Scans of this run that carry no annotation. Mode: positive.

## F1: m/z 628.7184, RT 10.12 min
123.0331/3  137.0479/1  179.0555/1  181.0714/1  193.0704/1  195.0846/1
197.0649/1  223.0784/1  237.0949/1  251.1126/1  255.1013/1  311.1299/1
329.1347/1  341.1346/1  609.7072/1  616.3638/1  616.6118/1  616.8641/1
628.7177/100

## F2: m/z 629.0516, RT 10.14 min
123.0334/1  137.0485/1  181.0715/1  193.0700/1  195.0864/1  197.0656/1
237.0934/1  329.1349/1  409.2369/1  616.3652/1  616.6094/1  627.3671/11
627.4883/2  629.0504/100

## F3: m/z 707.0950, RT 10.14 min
123.0322/1  200.9390/1  255.1013/1  675.1436/1  675.3959/1  686.3983/1
686.6519/1  686.9067/1  704.1552/1  704.4056/1  704.6602/1  707.0947/100

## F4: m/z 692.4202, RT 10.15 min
137.0475/1  181.0697/1  193.0701/1  226.9350/1  237.0923/1  643.3920/1
643.7241/1  644.0632/1  644.3881/1  672.7352/1  674.8923/3  675.1465/6
675.3981/4  675.6469/2  675.8950/1  676.1485/1  689.5266/1  692.4208/100

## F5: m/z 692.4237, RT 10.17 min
123.0338/1  181.0691/1  193.0701/1  209.0648/1  226.9386/1  255.1027/1
329.1348/1  643.7298/1  644.0643/1  674.8970/3  675.1496/6  675.3989/4
675.6500/2  675.8983/1  689.3982/1  692.4244/100

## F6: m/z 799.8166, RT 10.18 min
123.0329/1  181.0725/1  211.0800/1  226.9366/1  237.0913/1  251.1087/1
707.1013/1  721.7681/1  751.1199/1  755.4557/1  755.6932/1  755.7872/1
755.9418/1  756.1282/1  785.1516/1  796.4568/1  797.4628/1  799.8173/100

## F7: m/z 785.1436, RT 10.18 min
123.0334/1  707.1023/1  736.1106/1  736.4517/1  736.7839/1  744.6904/1
765.4678/1  766.4438/1  766.7034/2  766.9508/1  767.2001/1  770.4747/1
781.7936/1  782.1325/1  782.4872/1  785.1428/100

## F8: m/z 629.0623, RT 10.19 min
123.0358/1  181.0744/1  627.3769/3  627.4957/1  629.0619/100

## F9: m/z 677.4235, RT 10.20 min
123.0345/1  137.0500/1  181.0737/1  200.9404/2  628.7258/3  629.0601/3
629.3998/2  629.7338/1  663.9005/4  664.1517/6  664.4012/4  664.6505/2
664.8994/1  674.9056/28  675.0659/1  675.1566/40  675.3397/1  675.4062/31
675.6569/18  675.9103/8  677.4229/100

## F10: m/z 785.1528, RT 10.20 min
123.0334/1  736.1222/1  736.4556/1  741.1321/1  766.4672/1  766.7148/1
766.9592/1  767.2067/1  781.4742/1  782.4813/1  785.1518/100

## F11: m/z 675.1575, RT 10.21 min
123.0351/3  197.0702/2  200.9419/6  255.1049/3  329.1368/3  336.9085/3
613.5211/2  628.7258/9  629.0627/11  629.3920/5  629.7273/3  642.1407/3
663.8992/4  664.1501/3  671.6501/4  671.9065/2  672.0810/3  672.4135/4
672.5205/3  672.7530/4  673.0865/4  673.4144/4  673.5283/4  673.6140/2
675.1566/100

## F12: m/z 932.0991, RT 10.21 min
877.5303/1  877.8713/2  878.2035/1  878.5453/1  906.8856/1  907.2224/1
907.5621/1  930.5919/3  932.0989/100

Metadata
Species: Mus musculus
Instrument: maXis
Preparation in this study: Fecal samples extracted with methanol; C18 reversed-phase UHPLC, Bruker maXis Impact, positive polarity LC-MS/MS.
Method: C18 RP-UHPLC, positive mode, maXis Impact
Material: feces
Extract: methanol
Dataset: SEED Mouse Fecal
Repository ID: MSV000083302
